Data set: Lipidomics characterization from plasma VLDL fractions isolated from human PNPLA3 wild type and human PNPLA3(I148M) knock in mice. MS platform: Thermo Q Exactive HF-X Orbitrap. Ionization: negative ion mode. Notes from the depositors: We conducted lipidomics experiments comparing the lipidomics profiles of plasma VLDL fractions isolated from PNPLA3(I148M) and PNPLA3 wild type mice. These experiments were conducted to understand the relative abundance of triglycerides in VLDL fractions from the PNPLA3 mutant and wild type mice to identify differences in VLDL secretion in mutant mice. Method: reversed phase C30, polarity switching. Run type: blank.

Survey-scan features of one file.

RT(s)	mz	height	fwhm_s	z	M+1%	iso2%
773	690.955	5.6e4	10	-	-	-
774	231.048	5.9e4	9	-	-	-
774	317.097	7.7e4	10	-	-	-
775	249.964	1.0e5	10	-	-	-
775	249.115	6.9e4	6	-	-	-
775	735.582	5.5e4	7	-	-	-
776	243.060	8.7e4	32	-	-	-
777	248.730	9.6e4	21	-	-	-
778	414.125	5.1e4	11	-	-	-
779	249.014	9.2e4	5	-	-	-
779	634.882	6.2e4	9	-	-	-
780	352.854	9.3e4	4	-	-	-
781	285.909	6.7e4	6	-	-	-
781	312.911	1.5e5	38	-	-	-
781	207.931	1.3e5	35	-	-	-
782	397.369	4.8e4	7	-	-	-
783	219.098	8.2e4	5	-	-	-
784	357.064	8.9e4	8	-	-	-
784	652.828	8.6e4	19	-	-	-
784	249.964	8.3e4	9	-	-	-
784	414.985	5.8e4	9	-	-	-
785	228.905	8.1e4	6	-	-	-
786	550.945	8.2e4	18	-	-	-
786	227.028	7.4e4	8	-	-	-
787	248.830	1.3e5	53	-	-	-
787	507.208	5.4e4	4	-	-	-
788	552.942	7.1e4	17	-	-	-
789	550.880	8.0e4	12	-	-	-
789	458.894	5.2e4	7	-	-	-
789	500.906	7.4e4	8	-	-	-
789	212.965	6.6e4	8	-	-	-
790	202.918	6.2e4	7	-	-	-
791	249.117	1.1e5	26	-	-	-
791	688.958	8.6e4	14	-	-	-
792	231.048	9.2e4	15	-	-	-
792	249.964	9.2e4	11	-	-	-
792	237.076	7.7e4	11	-	-	-
792	439.416	7.0e4	18	-	-	-
792	425.400	7.0e4	14	-	-	-
792	355.087	6.8e4	10	-	-	-
793	353.955	8.7e4	55	-	-	-
793	540.858	7.6e4	19	-	-	-
793	484.955	7.4e4	58	-	-	-
795	536.864	8.2e4	22	-	-	-
795	294.954	7.8e4	7	-	-	-
795	300.081	6.9e4	11	-	-	-
796	230.041	7.5e4	20	-	-	-
796	562.874	1.0e5	4	-	-	-
796	325.184	8.1e4	14	-	-	-
796	770.961	6.7e4	14	-	-	-
796	467.448	5.7e4	16	-	-	-
797	756.946	8.9e4	6	-	-	-
797	362.876	8.1e4	19	-	-	-
797	249.214	7.8e4	7	-	-	-
799	735.582	5.8e4	11	-	-	-
800	731.623	9.4e4	21	-	-	-
800	439.416	8.9e4	4	-	-	-
800	411.385	7.0e4	12	-	-	-
801	304.914	8.5e4	18	-	-	-
802	658.821	6.1e4	7	-	-	-
802	311.169	5.2e4	6	-	-	-
803	346.997	8.5e4	28	-	-	-
803	483.442	7.0e4	13	-	-	-
803	642.807	5.9e4	6	-	-	-
803	415.925	5.0e4	11	-	-	-
804	224.906	1.6e5	42	-	-	-
804	278.111	9.2e4	10	-	-	-
806	280.090	7.0e4	4	-	-	-
806	456.898	6.1e4	5	-	-	-
807	228.905	9.8e4	5	-	-	-
808	285.909	1.1e5	21	-	-	-
808	202.918	6.3e4	10	-	-	-
809	262.990	1.3e5	41	-	-	-
809	267.068	1.0e5	16	-	-	-
810	652.829	7.6e4	9	-	-	-
810	259.936	7.4e4	11	-	-	-
811	248.936	1.3e5	5	-	-	-
811	249.964	1.1e5	9	-	-	-
811	249.120	8.5e4	9	-	-	-
811	552.942	7.8e4	20	-	-	-
811	219.098	7.8e4	34	-	-	-
811	212.965	5.6e4	13	-	-	-
812	337.906	1.0e5	96	-	-	-
812	208.072	6.5e4	12	-	-	-
814	455.411	8.0e4	32	-	-	-
815	550.945	7.4e4	17	-	-	-
816	304.914	1.0e5	26	-	-	-
816	719.587	8.8e4	13	-	-	-
817	290.119	6.8e4	4	-	-	-
818	554.874	8.0e4	20	-	-	-
818	536.864	7.7e4	27	-	-	-
819	399.960	7.3e4	7	-	-	-
819	209.154	6.7e4	6	-	-	-
819	735.582	6.5e4	13	-	-	-
819	371.902	6.5e4	5	-	-	-
819	372.127	7.8e4	10	-	-	-
820	236.930	1.3e5	11	-	-	-
820	243.060	7.6e4	14	-	-	-
820	688.957	6.1e4	11	-	-	-
821	362.876	9.9e4	12	-	-	-
821	726.645	9.7e4	65	-	-	-
821	353.955	9.5e4	28	-	-	-
821	227.028	6.3e4	19	-	-	-
821	278.111	6.0e4	11	-	-	-
822	483.442	7.0e4	17	-	-	-
824	756.945	8.9e4	25	-	-	-
824	325.184	8.0e4	36	-	-	-
824	287.098	7.2e4	19	-	-	-
824	634.881	6.9e4	4	-	-	-
825	358.899	1.5e5	28	-	-	-
825	224.903	9.8e4	10	-	-	-
825	334.027	6.9e4	8	-	-	-
826	250.159	1.1e5	95	-	-	-
826	208.073	9.5e4	33	-	-	-
826	200.919	9.0e4	22	-	-	-
826	554.874	8.4e4	21	-	-	-
827	369.103	8.6e4	35	-	-	-
827	552.943	6.0e4	10	-	-	-
828	249.117	1.0e5	15	-	-	-
828	702.508	9.0e4	14	-	-	-
828	253.145	7.0e4	12	-	-	-
829	248.730	1.1e5	15	-	-	-
829	317.097	7.1e4	15	-	-	-
829	467.447	6.6e4	15	-	-	-
830	652.829	7.9e4	13	-	-	-
830	735.582	7.8e4	13	-	-	-
830	202.918	6.7e4	19	-	-	-
830	472.936	5.6e4	10	-	-	-
831	350.867	1.4e5	6	-	-	-
831	248.831	1.1e5	10	-	-	-
831	247.796	9.4e4	37	-	-	-
832	757.647	1.6e5	14	1	58	-
832	231.110	6.3e4	14	-	-	-
833	664.572	1.3e5	20	-	-	-
833	346.997	6.7e4	4	-	-	-
834	357.064	9.2e4	44	-	-	-
834	334.026	7.4e4	5	-	-	-
835	355.087	5.3e4	11	-	-	-
836	224.904	1.4e5	6	-	-	-
836	500.906	7.7e4	11	-	-	-
836	731.623	6.6e4	11	-	-	-
837	688.957	8.9e4	11	-	-	-
839	219.098	7.9e4	28	-	-	-
839	472.936	7.0e4	8	-	-	-
839	624.859	5.9e4	21	-	-	-
840	280.090	1.1e5	9	-	-	-
840	453.432	8.3e4	65	-	-	-
840	237.076	7.8e4	41	-	-	-
841	411.385	8.3e4	27	-	-	-
841	300.082	6.3e4	16	-	-	-
842	508.893	7.4e4	11	-	-	-
842	249.023	1.5e5	9	-	-	-
842	232.932	7.8e4	5	-	-	-
842	299.919	7.3e4	11	-	-	-
842	301.115	6.2e4	5	-	-	-
843	224.907	1.3e5	11	-	-	-
843	562.875	1.0e5	6	-	-	-
843	230.041	8.7e4	26	-	-	-
843	484.955	7.1e4	11	-	-	-
844	249.964	1.3e5	27	-	-	-
844	238.008	1.0e5	71	-	-	-
844	267.068	8.6e4	23	-	-	-
845	709.647	6.7e4	23	-	-	-
846	280.090	7.9e4	9	-	-	-
846	372.127	5.6e4	12	-	-	-
847	582.882	8.6e4	36	-	-	-
847	582.908	7.3e4	33	-	-	-
847	507.208	6.0e4	11	-	-	-
848	249.964	1.2e5	4	-	-	-
848	550.944	5.7e4	11	-	-	-
849	301.528	7.4e4	15	-	-	-
849	357.064	7.2e4	6	-	-	-
849	411.385	8.6e4	36	-	-	-
849	756.945	5.8e4	6	-	-	-
850	248.729	9.8e4	22	-	-	-
850	550.881	7.4e4	10	-	-	-
851	258.916	1.1e5	4	-	-	-
851	538.926	8.9e4	206	-	-	-
851	227.028	6.6e4	4	-	-	-
852	701.586	9.7e4	15	-	-	-
852	562.874	8.4e4	6	-	-	-
852	652.829	8.3e4	44	-	-	-
852	209.154	5.1e4	7	-	-	-
853	312.911	1.1e5	11	-	-	-
853	719.586	8.1e4	22	-	-	-
853	285.967	6.3e4	7	-	-	-
854	346.997	9.6e4	27	-	-	-
854	237.076	7.5e4	16	-	-	-
854	334.026	6.6e4	17	-	-	-
855	294.954	1.1e5	71	-	-	-
855	482.957	6.4e4	20	-	-	-
856	224.903	1.4e5	11	-	-	-
856	709.647	8.9e4	12	-	-	-
856	466.945	7.8e4	7	-	-	-
857	248.831	9.8e4	19	-	-	-
857	301.115	5.7e4	8	-	-	-
857	731.623	7.4e4	26	-	-	-
857	536.864	6.8e4	23	-	-	-
858	582.909	5.8e4	6	-	-	-
859	202.918	9.9e4	63	-	-	-
859	371.902	7.3e4	13	-	-	-
860	311.169	8.6e4	65	-	-	-
861	278.111	8.1e4	7	-	-	-
861	243.060	8.0e4	20	-	-	-
862	624.860	9.3e4	30	-	-	-
862	262.990	8.6e4	11	-	-	-
862	393.943	7.1e4	9	-	-	-
863	443.151	9.1e4	35	-	-	-
864	581.527	6.3e4	11	-	-	-
865	355.087	8.0e4	41	-	-	-
865	372.127	7.5e4	12	-	-	-
866	304.914	8.8e4	20	-	-	-
866	920.951	7.2e4	11	-	-	-
866	586.838	5.6e4	7	-	-	-
866	301.527	5.5e4	8	-	-	-
867	554.874	1.0e5	58	-	-	-
867	540.858	9.0e4	62	-	-	-
869	688.958	7.2e4	25	-	-	-
869	552.942	6.9e4	20	-	-	-
870	484.955	9.0e4	32	-	-	-
870	253.145	8.5e4	56	-	-	-
870	369.103	8.2e4	70	-	-	-
870	227.028	7.2e4	37	-	-	-
871	550.881	9.5e4	27	-	-	-
871	770.962	9.0e4	8	-	-	-
871	507.208	8.2e4	28	-	-	-
871	536.864	8.1e4	11	-	-	-
871	458.895	4.7e4	13	-	-	-
872	248.730	1.2e5	20	-	-	-
872	536.929	1.0e5	27	-	-	-
872	1110.880	9.4e4	7	-	-	-
872	455.151	8.8e4	32	-	-	-
872	249.214	8.6e4	15	-	-	-
872	230.041	6.9e4	17	-	-	-
872	224.906	1.5e5	22	-	-	-
872	299.919	1.0e5	32	-	-	-
872	396.891	7.9e4	11	-	-	-
872	232.932	6.2e4	11	-	-	-
873	640.626	9.2e4	5	-	-	-
873	466.944	6.0e4	13	-	-	-
874	325.184	9.7e4	49	-	-	-
874	582.882	9.7e4	50	-	-	-
874	358.086	6.9e4	8	-	-	-
874	209.154	6.0e4	5	-	-	-
874	203.060	5.8e4	7	-	-	-
874	231.110	5.0e4	11	-	-	-
875	312.911	1.2e5	39	-	-	-
875	247.796	9.6e4	26	-	-	-
875	500.906	6.2e4	7	-	-	-
875	588.835	5.8e4	8	-	-	-
876	300.082	7.0e4	17	-	-	-
877	610.843	9.0e4	17	-	-	-
877	280.090	6.6e4	17	-	-	-
877	237.076	6.5e4	7	-	-	-
878	290.119	7.7e4	11	-	-	-
878	239.903	6.2e4	8	-	-	-
878	616.870	5.9e4	7	-	-	-
879	362.941	1.0e5	54	-	-	-
879	262.989	1.2e5	77	-	-	-
879	231.048	6.7e4	11	-	-	-
881	838.948	9.9e4	39	-	-	-
881	814.602	7.3e4	15	-	-	-
881	701.585	7.1e4	22	-	-	-
883	498.785	1.4e5	10	-	-	-
883	358.899	1.2e5	40	-	-	-
883	562.874	1.1e5	15	-	-	-
883	258.916	9.8e4	10	-	-	-
883	288.936	8.2e4	11	-	-	-
883	393.943	7.3e4	12	-	-	-
883	203.060	6.0e4	20	-	-	-
883	413.090	5.3e4	6	-	-	-
884	362.876	1.1e5	7	-	-	-
885	709.647	7.6e4	19	-	-	-
885	301.528	5.6e4	13	-	-	-
886	582.909	5.3e4	4	-	-	-
886	352.854	1.0e5	14	-	-	-
886	640.810	6.5e4	4	-	-	-
888	371.901	8.4e4	11	-	-	-
888	455.411	6.9e4	6	-	-	-
888	467.948	6.6e4	13	-	-	-
889	334.026	7.3e4	14	-	-	-
889	209.154	4.6e4	5	-	-	-
890	248.827	1.0e5	20	-	-	-
890	288.936	6.9e4	11	-	-	-
890	399.960	5.7e4	14	-	-	-
892	357.153	8.1e4	14	-	-	-
894	280.090	9.4e4	21	-	-	-
894	287.069	9.2e4	47	-	-	-
894	243.060	9.0e4	41	-	-	-
894	814.600	7.9e4	19	-	-	-
894	624.860	6.0e4	6	-	-	-
895	482.957	8.8e4	47	-	-	-
895	230.041	7.0e4	9	-	-	-
896	232.932	8.8e4	18	-	-	-
896	688.957	7.6e4	9	-	-	-
897	568.893	9.7e4	86	-	-	-
898	742.540	1.0e5	12	-	-	-
898	798.607	9.4e4	20	-	-	-
898	770.960	6.8e4	6	-	-	-
899	224.904	1.5e5	37	-	-	-
899	249.214	1.1e5	20	-	-	-
899	248.827	1.0e5	27	-	-	-
899	481.463	8.7e4	21	-	-	-
899	731.622	6.1e4	5	-	-	-
900	248.730	1.2e5	15	-	-	-
900	285.909	9.6e4	53	-	-	-
901	507.208	5.0e4	5	-	-	-
902	362.876	9.6e4	23	-	-	-
902	362.941	8.3e4	18	-	-	-
902	425.400	9.9e4	115	-	-	-
902	301.524	8.2e4	7	-	-	-
902	346.997	7.0e4	18	-	-	-
903	249.010	1.2e5	15	-	-	-
903	393.943	7.1e4	6	-	-	-
903	701.585	5.2e4	4	-	-	-
903	209.154	4.6e4	12	-	-	-
904	756.944	9.1e4	25	-	-	-
904	300.081	8.1e4	26	-	-	-
904	840.945	6.2e4	13	-	-	-
906	227.028	9.5e4	11	-	-	-
906	484.955	8.5e4	29	-	-	-
906	550.880	8.1e4	30	-	-	-
908	439.416	1.5e5	11	-	-	-
908	248.928	7.6e4	6	-	-	-
908	329.158	7.3e4	27	-	-	-
908	371.902	7.0e4	20	-	-	-
908	237.076	6.9e4	25	-	-	-
909	414.985	6.8e4	8	-	-	-
909	231.110	7.8e4	20	-	-	-
911	511.473	6.2e4	5	-	-	-
912	550.945	6.4e4	9	-	-	-
913	216.118	6.9e4	7	-	-	-
914	239.903	8.3e4	19	-	-	-
914	481.463	6.2e4	4	-	-	-
915	688.958	6.7e4	17	-	-	-
915	209.154	5.8e4	11	-	-	-
916	250.159	1.1e5	84	-	-	-
916	358.899	1.1e5	6	-	-	-
916	247.796	1.0e5	16	-	-	-
916	731.623	6.3e4	19	-	-	-
917	249.014	1.0e5	9	-	-	-
917	735.582	8.7e4	47	-	-	-
917	317.097	7.0e4	7	-	-	-
917	758.942	6.4e4	7	-	-	-
917	642.806	5.3e4	11	-	-	-
918	224.905	1.4e5	13	-	-	-
918	288.936	9.0e4	15	-	-	-
918	280.090	8.7e4	18	-	-	-
918	278.111	7.0e4	21	-	-	-
919	536.864	8.5e4	26	-	-	-
920	219.098	8.9e4	27	-	-	-
920	624.860	8.4e4	32	-	-	-
920	337.906	6.5e4	11	-	-	-
920	393.943	6.2e4	12	-	-	-
921	634.880	5.6e4	6	-	-	-
922	421.943	6.8e4	10	-	-	-
924	224.901	1.4e5	20	-	-	-
924	290.119	9.6e4	38	-	-	-
924	455.151	8.0e4	29	-	-	-
924	582.908	6.7e4	10	-	-	-
926	540.858	7.8e4	15	-	-	-
926	443.151	7.8e4	17	-	-	-
927	304.914	9.8e4	18	-	-	-
927	507.207	7.1e4	10	-	-	-
927	634.883	6.0e4	7	-	-	-
928	372.127	6.5e4	17	-	-	-
929	253.145	7.4e4	33	-	-	-
929	216.118	6.1e4	6	-	-	-
930	560.876	1.3e5	14	-	-	-
930	238.008	1.3e5	21	-	-	-
930	358.899	1.2e5	21	-	-	-
930	350.867	1.0e5	9	-	-	-
930	312.911	8.7e4	6	-	-	-
931	237.076	8.4e4	19	-	-	-
931	329.158	6.9e4	8	-	-	-
931	219.098	5.9e4	9	-	-	-
932	236.930	1.2e5	40	-	-	-
932	259.936	8.2e4	41	-	-	-
932	482.958	6.9e4	20	-	-	-
932	209.154	5.0e4	11	-	-	-
932	758.942	4.7e4	9	-	-	-
932	535.936	6.4e4	13	-	-	-
933	414.124	8.6e4	15	-	-	-
933	227.028	6.2e4	19	-	-	-
933	709.647	6.2e4	11	-	-	-
934	357.153	7.6e4	20	-	-	-
934	301.525	5.4e4	11	-	-	-
935	285.909	9.2e4	43	-	-	-
935	762.602	5.8e4	7	-	-	-
936	550.880	7.5e4	7	-	-	-
936	218.078	7.0e4	15	-	-	-
939	840.945	6.4e4	11	-	-	-
940	756.945	8.6e4	16	-	-	-
940	334.026	8.5e4	11	-	-	-
940	552.942	6.8e4	11	-	-	-
941	299.919	9.3e4	29	-	-	-
941	230.041	8.0e4	36	-	-	-
941	540.857	7.7e4	7	-	-	-
941	550.945	7.4e4	24	-	-	-
941	507.207	6.5e4	18	-	-	-
